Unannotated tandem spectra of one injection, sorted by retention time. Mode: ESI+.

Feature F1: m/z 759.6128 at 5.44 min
701.5581 : 1000, 184.0728 : 203, 759.6052 : 143

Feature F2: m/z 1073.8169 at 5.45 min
723.5402 : 1000, 1073.8099 : 693, 664.4670 : 129, 724.5413 : 101, 540.4841 : 41

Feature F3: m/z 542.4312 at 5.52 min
542.4272 : 1000, 114.0662 : 270, 507.3347 : 118, 225.0069 : 34, 525.3461 : 17, 524.3591 : 16, 165.0879 : 15, 253.0342 : 15, 235.0319 : 13, 429.3674 : 13,
165.1003 : 10, 429.3886 : 10, 495.3132 : 9

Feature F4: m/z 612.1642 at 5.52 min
612.1597 : 1000, 355.0703 : 702, 281.0486 : 524, 595.1326 : 299, 223.0639 : 276, 297.0803 : 157, 299.0599 : 126, 207.0316 : 122, 371.0947 : 120, 267.0041 : 74,
297.0896 : 61, 595.1576 : 59, 371.1073 : 54, 487.0693 : 54, 373.0838 : 28, 265.0118 : 24

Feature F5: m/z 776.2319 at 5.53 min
776.2286 : 1000, 371.1003 : 490, 355.0695 : 412, 445.1189 : 274, 429.0882 : 252, 741.1934 : 212, 503.1056 : 179, 281.0512 : 175, 341.0170 : 151, 297.0817 : 80,
519.1354 : 74, 223.0622 : 67, 266.9975 : 61, 389.1115 : 33, 415.0349 : 32, 207.0309 : 19

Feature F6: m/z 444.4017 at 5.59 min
427.3776 : 1000, 185.1167 : 902, 315.2495 : 311, 139.1126 : 91, 297.2354 : 80, 203.1237 : 66, 121.0991 : 53, 166.0842 : 35

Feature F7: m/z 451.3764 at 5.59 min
451.3778 : 1000, 409.3255 : 357, 293.2131 : 174, 391.3206 : 144, 165.0895 : 137, 409.3465 : 128, 373.3141 : 112, 173.1015 : 99, 265.1772 : 99, 163.0785 : 74,
191.1066 : 72, 151.0745 : 70, 59.0630 : 70, 177.0904 : 70, 85.1013 : 61, 317.2450 : 52, 307.2288 : 50, 261.1830 : 47, 205.1298 : 46, 289.2113 : 44,
352.3492 : 44, 57.0712 : 42, 201.1295 : 41, 251.1580 : 37, 237.1391 : 36, 193.1182 : 32, 335.2505 : 32, 113.1372 : 31, 179.1086 : 23, 179.1193 : 23,
60.0870 : 23, 373.2983 : 22, 251.1759 : 18, 233.1469 : 18, 219.1465 : 17, 215.1408 : 17

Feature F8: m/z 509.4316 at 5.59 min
509.4333 : 1000, 491.4747 : 123, 59.0627 : 109, 451.3857 : 106, 119.0324 : 85, 451.3680 : 71, 59.0685 : 64, 492.2760 : 49, 118.0850 : 24, 449.3614 : 23,
57.0696 : 8

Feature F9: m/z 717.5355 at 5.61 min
184.0731 : 1000, 711.5420 : 543, 540.4686 : 154, 664.4722 : 119, 528.4724 : 92, 652.4531 : 81, 699.5635 : 74, 712.5516 : 70, 664.4415 : 62, 711.5778 : 59,
652.4722 : 58, 652.4946 : 47, 536.4951 : 47, 264.2719 : 35

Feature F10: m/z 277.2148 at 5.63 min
235.1679 : 1000, 277.2162 : 436, 179.1054 : 161

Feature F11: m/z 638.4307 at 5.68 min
621.3074 : 1000, 638.4316 : 794, 509.1842 : 266, 565.2509 : 162, 88.1130 : 139, 335.1761 : 50, 453.1214 : 41, 279.1132 : 38, 397.0658 : 33

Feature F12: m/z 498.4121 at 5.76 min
463.3768 : 1000, 165.0895 : 763, 498.4118 : 467, 211.0950 : 321, 193.0850 : 233, 372.9705 : 167, 137.0980 : 38

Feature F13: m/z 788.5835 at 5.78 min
730.5387 : 1000, 788.5838 : 373, 184.0734 : 124

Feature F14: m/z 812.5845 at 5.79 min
812.5953 : 1000, 754.5342 : 773, 794.6036 : 279, 184.0730 : 144, 752.5146 : 56, 627.5345 : 31, 671.5390 : 24

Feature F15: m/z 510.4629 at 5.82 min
510.4589 : 1000, 59.0633 : 171, 475.4448 : 94, 469.3623 : 91, 493.4554 : 72, 184.0724 : 64, 493.3947 : 31, 493.4950 : 26, 478.4324 : 20, 469.3972 : 20,
223.0861 : 18, 469.3201 : 18, 452.4029 : 17, 492.3333 : 16, 428.3645 : 15, 327.3027 : 11, 119.0258 : 10, 493.4095 : 9, 492.3557 : 9, 475.4798 : 9,
104.1062 : 7, 283.1780 : 7, 493.3452 : 7, 475.3979 : 7, 474.4167 : 7, 450.3425 : 7, 433.3319 : 6, 426.3093 : 6, 88.1108 : 6, 195.0963 : 6,
119.0837 : 6

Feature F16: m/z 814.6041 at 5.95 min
756.5536 : 1000, 814.5994 : 344, 184.0731 : 109

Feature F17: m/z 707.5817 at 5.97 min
707.5835 : 1000, 184.0736 : 143, 186.0788 : 102, 185.0771 : 92, 187.0812 : 30, 689.5630 : 8

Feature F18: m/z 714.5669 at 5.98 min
573.4875 : 1000, 703.5711 : 358, 184.0726 : 153, 666.4822 : 134, 542.4964 : 70

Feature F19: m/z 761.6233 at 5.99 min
703.5746 : 1000, 184.0735 : 226, 761.6224 : 180

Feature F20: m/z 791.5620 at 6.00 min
791.5667 : 1000, 369.3533 : 250, 370.3564 : 227, 184.0745 : 105, 404.3892 : 100, 704.5818 : 90, 405.3916 : 88, 780.5594 : 57, 732.4625 : 44, 608.4752 : 43,
703.5853 : 23, 650.5172 : 15, 185.0778 : 15, 404.4161 : 11, 778.5419 : 9, 619.4575 : 8

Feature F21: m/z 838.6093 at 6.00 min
780.5543 : 1000, 838.6080 : 209, 184.0733 : 110

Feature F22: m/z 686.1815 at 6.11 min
686.1809 : 1000, 355.0690 : 673, 371.1013 : 376, 281.0502 : 270, 429.0865 : 166, 223.0632 : 132, 391.2818 : 128, 297.0817 : 107, 266.9977 : 73, 207.0314 : 58,
149.0226 : 58, 279.1576 : 56, 341.0193 : 55, 373.0814 : 44, 669.1506 : 41

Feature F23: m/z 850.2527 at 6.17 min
850.2492 : 1000, 355.0697 : 507, 371.1012 : 417, 445.1196 : 270, 815.2115 : 237, 429.0884 : 209, 341.0175 : 130, 281.0509 : 125, 503.1055 : 87, 519.1360 : 56,
297.0822 : 52, 266.9988 : 51, 223.0628 : 50, 577.1250 : 42, 415.0367 : 23, 221.0839 : 20, 389.1110 : 16

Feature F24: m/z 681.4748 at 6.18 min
681.4741 : 1000, 119.0867 : 193, 621.3124 : 126, 664.4626 : 89, 565.2584 : 45, 608.4258 : 36, 509.1940 : 18, 440.2245 : 17, 384.1535 : 13, 565.2380 : 11,
561.3866 : 11, 453.1158 : 10, 133.0659 : 9, 327.2003 : 9, 608.3873 : 8, 59.0624 : 7, 71.0650 : 7, 371.9773 : 6, 369.3307 : 6

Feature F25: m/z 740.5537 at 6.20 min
740.5443 : 1000, 599.5024 : 690, 184.0732 : 104

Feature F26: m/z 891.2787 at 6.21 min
891.2793 : 1000, 833.5861 : 466, 832.5865 : 109, 806.5539 : 88, 184.0734 : 76, 59.0626 : 54, 806.5908 : 48, 808.5859 : 31, 831.5083 : 20, 807.5757 : 19,
874.5894 : 15, 873.6671 : 15, 820.5825 : 14

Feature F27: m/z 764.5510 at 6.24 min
764.5502 : 1000, 579.5342 : 584, 623.5037 : 317, 184.0733 : 158

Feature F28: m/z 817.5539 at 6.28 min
759.5710 : 1000, 806.5728 : 879, 184.0740 : 789, 804.5457 : 140, 185.0764 : 122, 769.4749 : 101, 758.4767 : 90, 645.4874 : 71, 769.5080 : 63, 807.5765 : 58,
758.5612 : 46, 634.4812 : 37, 770.4789 : 36, 717.5885 : 34, 807.5492 : 33, 769.4391 : 30

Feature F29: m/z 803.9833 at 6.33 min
745.4730 : 1000, 621.4866 : 977, 184.0726 : 393, 782.5585 : 345, 782.5853 : 209, 758.5931 : 154, 783.5419 : 148, 758.5546 : 123, 599.5058 : 91, 783.6041 : 73,
489.2354 : 65, 782.6212 : 62, 801.9471 : 60, 146.9812 : 59, 783.5651 : 49, 185.0770 : 48, 784.5413 : 45, 784.5748 : 45, 744.5306 : 34

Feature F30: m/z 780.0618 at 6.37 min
759.5693 : 1000, 758.5696 : 799, 721.4761 : 533, 760.5734 : 501, 184.0719 : 483, 597.4814 : 462, 575.5095 : 97, 185.0738 : 56, 146.9822 : 51, 624.4969 : 31

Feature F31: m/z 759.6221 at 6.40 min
184.0724 : 1000, 185.0748 : 397, 757.1533 : 171, 124.9999 : 109, 184.9607 : 58, 497.3433 : 49, 86.0976 : 44, 184.8559 : 38, 496.3370 : 37

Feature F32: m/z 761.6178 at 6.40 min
184.0735 : 1000, 185.0763 : 466, 186.0778 : 358, 759.1553 : 57, 187.0805 : 53, 125.0001 : 34

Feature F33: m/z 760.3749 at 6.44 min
184.0726 : 1000, 185.0755 : 498, 186.0772 : 236, 758.1527 : 84, 124.9997 : 61

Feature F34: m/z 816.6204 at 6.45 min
758.5690 : 1000, 816.6151 : 272, 184.0730 : 133

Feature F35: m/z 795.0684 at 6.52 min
784.5816 : 1000, 184.0726 : 857, 759.5579 : 480, 758.5704 : 438, 780.5352 : 395, 782.5715 : 358, 786.5954 : 327, 781.5394 : 310, 783.5645 : 265, 785.5830 : 248,
780.5699 : 244, 781.5717 : 207, 721.4734 : 158, 783.5911 : 137, 185.0752 : 130, 795.0786 : 127, 747.4834 : 118, 653.5426 : 117, 787.5840 : 109, 647.5089 : 101,
605.5469 : 87, 758.5273 : 78, 771.4901 : 74, 623.5042 : 66, 772.5082 : 64, 626.5133 : 60, 748.5076 : 58, 625.5461 : 53, 502.3335 : 52, 146.9845 : 51,
186.0774 : 50, 771.5344 : 42, 598.4717 : 39, 651.5372 : 34, 647.4654 : 34, 598.5043 : 32

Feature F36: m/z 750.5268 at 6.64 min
750.5349 : 1000, 386.2770 : 172, 609.5166 : 158, 387.2801 : 123, 385.2743 : 81, 365.2644 : 72, 364.2611 : 54, 366.2663 : 38, 363.2858 : 15, 510.2892 : 12,
732.5213 : 11, 509.2846 : 10, 388.2608 : 9, 608.5034 : 8, 267.2901 : 6, 279.2693 : 6, 184.0721 : 6, 280.2721 : 5, 266.2792 : 5, 607.5036 : 5

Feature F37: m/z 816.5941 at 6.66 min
816.5898 : 1000, 758.5681 : 189, 184.0737 : 172, 550.3337 : 7

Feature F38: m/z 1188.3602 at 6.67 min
784.5878 : 1000, 1188.3502 : 765, 806.5673 : 491, 785.5809 : 461, 807.5693 : 441, 808.5742 : 423, 786.5917 : 124, 184.0736 : 101, 807.6049 : 68, 782.5585 : 63,
747.4906 : 51, 809.5800 : 48, 748.4871 : 46, 772.5750 : 46, 810.5992 : 42, 786.6302 : 36, 830.5522 : 35, 758.5662 : 33

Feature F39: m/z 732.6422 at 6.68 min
184.0731 : 1000, 185.0760 : 339, 714.5949 : 107, 125.0002 : 49, 730.2707 : 49

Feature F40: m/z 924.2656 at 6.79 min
924.2689 : 1000, 371.1016 : 212, 355.0687 : 203, 429.0871 : 177, 445.1189 : 126, 889.2303 : 118, 341.0176 : 61, 281.0495 : 48, 519.1317 : 25, 503.1030 : 24,
266.9999 : 21, 297.0833 : 17, 415.0315 : 12, 223.0624 : 12, 221.0876 : 11, 651.1320 : 8, 207.0316 : 7, 651.1587 : 7

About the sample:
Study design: Aedes albopictus were reared under short-day (diapause-inducing) or long-day (diapause-averting) photoperiod. Eggs were snap-frozen 11 days after oviposition. The study compares metabolomic and lipidomic profiles of diapausing and non-diapausing eggs.
Run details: method: QTOF positive mode; material: pooled human plasma standard; run type: standard
Title: Metabolomics Workbench ST000722 - GNPS - Metabolomics of Diapause in Aedes albopictus
Keywords: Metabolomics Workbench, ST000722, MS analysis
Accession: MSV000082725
